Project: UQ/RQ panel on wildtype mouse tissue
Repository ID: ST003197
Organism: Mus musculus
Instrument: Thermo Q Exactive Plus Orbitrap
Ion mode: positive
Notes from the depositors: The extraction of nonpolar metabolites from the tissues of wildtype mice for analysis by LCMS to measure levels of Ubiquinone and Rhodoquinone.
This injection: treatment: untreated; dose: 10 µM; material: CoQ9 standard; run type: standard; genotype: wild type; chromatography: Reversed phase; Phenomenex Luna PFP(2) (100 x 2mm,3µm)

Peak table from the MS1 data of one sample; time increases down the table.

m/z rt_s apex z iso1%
768.5 271 2.8e4 - -
860.6 271 2.2e4 - -
761.6 271 1.9e4 - -
764.7 271 1.7e4 - -
927.7 271 1.6e4 - -
878.7 271 1.5e4 - -
854.7 271 1.3e4 - -
874.6 271 1.2e4 - -
709.6 271 8.6e3 - -
997.8 271 7.8e3 - -
617.4 272 1.8e4 1 49
881.7 272 1.7e4 - -
841.7 272 1.6e4 - -
686.2 272 1.6e4 - -
971.7 272 1.2e4 - -
693.6 272 8.7e3 - -
985.7 272 8.1e3 - -
688.2 272 7.8e3 - -
694.5 273 2.8e4 1 22
914.7 273 2.5e4 - -
629.4 273 2.3e4 - -
728.6 273 2.2e4 1 56
613.5 273 1.2e4 - -
687.6 273 2.8e4 - -
952.8 273 2.3e4 1 69
648.6 273 2.2e4 - -
645.5 273 2.1e4 - -
756.6 273 1.9e4 - -
996.8 273 1.2e4 - -
809.7 273 1.1e4 - -
983.7 274 2.9e4 1 69
730.3 274 2.8e4 - -
815.7 274 2.6e4 - -
706.6 274 2.4e4 1 66
813.6 274 2.1e4 - -
829.7 274 1.2e4 - -
641.5 274 7.3e3 - -
870.7 274 2.3e4 1 81
630.8 274 1.8e4 - -
790.6 274 8.1e3 - -
629.5 275 1.5e4 - -
852.7 275 9.9e3 - -
812.6 275 9.3e3 - -
652.6 275 9.1e3 - -
973.7 275 8.7e3 - -
866.7 276 2.8e4 - -
888.7 276 2.3e4 - -
621.3 276 2.2e4 - -
605.5 276 1.8e4 - -
978.8 276 1.3e4 1 60
674.6 276 1.1e4 - -
766.7 276 1.1e4 - -
720.5 276 2.9e4 - -
783.6 276 2.3e4 - -
822.7 276 2.1e4 1 61
624.6 276 2.0e4 - -
650.6 276 1.6e4 - -
823.7 276 1.4e4 - -
646.8 276 1.3e4 - -
717.5 276 1.1e4 - -
875.6 276 1.0e4 - -
627.6 276 7.3e3 - -
628.5 277 2.6e4 - -
720.5 277 2.3e4 - -
688.6 277 2.0e4 1 68
887.7 277 1.8e4 1 47
939.8 277 1.6e4 - -
850.7 277 1.4e4 - -
636.6 277 7.3e3 - -
867.7 277 2.8e4 - -
868.7 277 2.8e4 - -
786.6 277 2.2e4 1 68
611.6 277 1.8e4 - -
698.8 277 1.6e4 - -
729.6 277 1.3e4 - -
657.5 277 1.2e4 - -
967.7 277 1.0e4 - -
618.6 278 3.0e4 - -
778.7 278 2.9e4 1 76
866.7 278 2.3e4 - -
816.6 278 2.3e4 1 74
714.6 278 2.2e4 - -
715.6 278 1.8e4 - -
719.5 278 1.7e4 - -
631.6 278 1.5e4 1 46
661.5 278 1.3e4 - -
848.7 278 1.3e4 - -
625.6 278 1.0e4 - -
741.6 278 9.6e3 - -
707.5 279 3.0e4 - -
902.7 279 2.5e4 1 73
858.7 279 2.3e4 - -
886.7 279 2.0e4 - -
846.6 279 2.0e4 1 55
672.5 279 1.9e4 - -
890.7 279 1.4e4 - -
669.5 279 1.2e4 - -
972.7 279 1.2e4 - -
745.6 279 1.0e4 - -
653.5 279 9.6e3 - -
